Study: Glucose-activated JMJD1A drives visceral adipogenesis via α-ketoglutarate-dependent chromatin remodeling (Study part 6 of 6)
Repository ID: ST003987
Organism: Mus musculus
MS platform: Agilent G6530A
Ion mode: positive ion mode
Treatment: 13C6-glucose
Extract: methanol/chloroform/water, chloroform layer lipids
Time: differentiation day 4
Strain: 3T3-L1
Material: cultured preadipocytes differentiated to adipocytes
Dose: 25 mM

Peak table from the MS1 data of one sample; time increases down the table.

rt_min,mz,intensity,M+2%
10.74,745.611,9.8e2,-
10.74,172.149,4.2e2,-
10.74,524.519,4.1e2,-
10.74,729.563,3.2e2,-
10.74,122.097,3.2e2,-
10.74,525.523,3.2e2,-
10.74,528.538,2.6e2,-
10.75,798.597,8.3e2,-
10.75,526.526,3.6e2,-
10.75,1478.111,2.9e2,-
10.75,782.568,2.9e2,-
10.75,248.164,2.5e2,-
10.76,782.586,3.5e2,-
10.76,280.160,3.1e2,-
10.76,177.112,2.8e2,-
10.78,728.566,5.6e2,-
10.78,241.213,2.8e2,-
10.79,577.518,5.4e2,-
10.79,495.437,5.0e2,-
10.79,219.176,3.0e2,-
10.79,1479.112,2.8e2,-
10.79,127.148,2.5e2,-
10.80,1436.063,1.1e3,44
10.80,781.584,4.4e2,-
10.80,1492.081,3.6e2,-
10.80,111.090,3.5e2,-
10.80,225.132,3.3e2,-
10.80,393.295,2.7e2,-
10.81,756.588,8.3e2,-
10.81,130.161,8.0e2,-
10.81,754.594,6.3e2,-
10.81,150.025,2.6e2,-
10.82,784.595,4.4e2,-
10.82,226.195,2.8e2,-
10.82,578.520,2.6e2,-
10.83,846.655,4.6e2,-
10.83,495.442,4.6e2,-
10.83,365.362,3.2e2,-
10.83,854.059,2.9e2,-
10.83,248.164,2.7e2,-
10.84,111.117,2.8e2,-
10.85,1468.071,1.1e3,50
10.85,467.537,8.6e2,-
10.85,782.602,4.8e2,-
10.85,1475.068,2.8e2,-
10.86,821.625,7.7e2,-
10.86,1536.132,5.1e2,58
10.86,772.595,5.0e2,-
10.86,690.529,3.0e2,-
10.86,130.050,2.5e2,-
10.87,312.326,6.8e2,-
10.87,448.287,2.8e2,-
10.89,559.500,9.8e2,-
10.89,285.243,4.8e2,-
10.89,1560.142,3.3e2,-
10.89,564.519,3.0e2,-
10.90,1500.076,7.7e2,42
10.90,712.526,6.6e2,19
10.90,172.146,6.1e2,-
10.90,560.504,6.0e2,-
10.90,816.616,5.1e2,-
10.90,311.257,4.8e2,-
10.90,730.546,3.6e2,-
10.91,689.529,7.7e2,-
10.91,562.512,4.2e2,-
10.91,311.313,4.0e2,-
10.91,563.514,3.6e2,-
10.91,854.054,3.0e2,-
10.92,296.241,5.2e2,-
10.92,561.506,4.1e2,-
10.92,565.524,3.5e2,-
10.92,767.592,2.7e2,-
10.93,742.552,3.2e2,-
10.93,817.625,3.2e2,-
10.93,311.309,3.1e2,-
10.93,393.288,2.6e2,-
10.94,1494.084,5.6e2,89
10.94,314.265,3.0e2,-
10.94,207.157,2.9e2,-
10.94,163.133,2.9e2,-
10.95,127.111,2.8e2,-
10.95,362.341,2.8e2,-
10.96,1530.143,2.5e2,-
10.97,285.239,2.8e2,-
10.99,815.619,5.0e2,-
10.99,756.565,4.6e2,-
10.99,269.214,4.2e2,-
10.99,237.182,3.1e2,-
10.99,437.342,2.5e2,-
11.00,365.359,4.7e2,-
11.00,472.433,3.2e2,-
11.00,522.464,2.6e2,-
11.01,1488.096,3.9e2,48
11.01,122.096,3.8e2,-
11.01,1536.111,2.8e2,-
11.01,1492.107,2.6e2,-
11.02,755.576,4.1e2,-
11.02,757.579,3.6e2,-
11.02,1518.146,2.6e2,-
11.02,155.107,2.5e2,-
11.03,419.313,2.9e2,-
11.04,252.187,6.8e2,-
11.04,797.612,3.7e2,-
11.05,296.245,4.6e2,-
11.05,525.469,3.8e2,-
11.06,225.134,4.3e2,-
11.06,205.145,2.6e2,-
11.07,728.558,2.9e2,-
11.07,526.472,2.8e2,-
11.07,168.036,2.5e2,-
11.08,795.589,9.8e2,-
11.08,738.546,9.5e2,-
11.08,524.465,7.1e2,-
11.08,546.527,5.5e2,-
11.08,564.532,4.7e2,-
11.08,401.290,3.4e2,-
11.08,527.479,2.8e2,-
11.10,714.542,8.7e2,-
11.10,546.518,4.0e2,-
11.10,105.068,3.2e2,-
11.10,207.162,2.8e2,-
11.10,283.263,2.6e2,-
11.11,116.108,2.9e2,-
11.13,101.109,6.0e2,-
11.13,540.532,4.3e2,-
11.13,109.100,3.2e2,-
11.13,115.076,3.1e2,-
11.13,527.470,2.5e2,-
11.14,367.362,4.0e2,-
11.14,365.364,3.2e2,-
11.15,797.629,5.9e2,-
11.15,280.160,3.0e2,-
11.15,566.483,2.9e2,-
11.15,525.473,2.7e2,-
11.15,676.530,2.7e2,-
11.15,396.351,2.7e2,-
11.15,597.498,2.5e2,-
11.16,824.616,4.0e2,-
11.16,466.531,3.9e2,-
11.17,547.469,8.1e2,-
11.17,593.543,6.1e2,-
11.17,311.305,3.4e2,-
11.17,597.550,3.2e2,-
11.17,766.588,3.2e2,-
11.17,367.368,2.5e2,-
11.18,589.531,1.1e3,-
11.18,314.267,9.9e2,-
11.18,255.232,4.3e2,-
11.18,595.553,4.1e2,-
11.18,765.591,2.8e2,-
11.20,565.481,7.3e2,-
11.20,116.106,5.0e2,-
11.20,610.531,3.7e2,-
11.20,568.489,3.3e2,-
11.21,590.534,1.0e3,-
11.21,1537.097,5.5e2,-
11.21,594.546,3.8e2,-
11.21,241.213,3.3e2,-
11.21,612.534,3.3e2,-
11.21,114.092,3.2e2,-
11.21,790.537,3.0e2,-
11.21,609.519,2.8e2,-
11.21,1512.102,2.6e2,-
11.22,101.069,4.1e2,-
11.22,676.520,3.9e2,-
11.22,188.128,3.4e2,-
11.22,790.605,3.2e2,-
11.22,627.530,2.8e2,-
11.23,252.187,8.5e2,-
11.23,772.590,7.0e2,-
11.23,596.497,4.8e2,-
11.24,1536.090,5.3e2,-
11.24,373.258,2.5e2,-
11.28,426.366,4.4e2,-
11.29,816.625,3.9e2,-
11.29,736.565,3.9e2,-
11.29,803.622,3.3e2,-
11.31,777.576,6.6e2,-
11.31,846.621,4.0e2,39
11.31,401.291,3.4e2,-
11.32,209.200,3.2e2,-
11.32,281.211,3.2e2,-
11.33,815.622,6.9e2,-
11.33,142.121,4.0e2,-
11.34,155.109,3.0e2,-
11.34,127.083,3.0e2,-
11.35,114.109,2.7e2,-
11.35,757.558,2.6e2,-
11.36,297.244,2.5e2,-
11.37,735.571,5.4e2,52
11.37,554.495,2.9e2,-
11.37,101.068,2.9e2,-
11.38,582.587,5.6e2,-
11.38,767.612,5.4e2,-
11.38,756.547,4.5e2,-
11.38,555.495,3.4e2,-
11.38,587.519,3.2e2,-
11.38,362.341,2.7e2,-
11.39,553.491,4.1e2,-
11.39,589.535,3.3e2,-
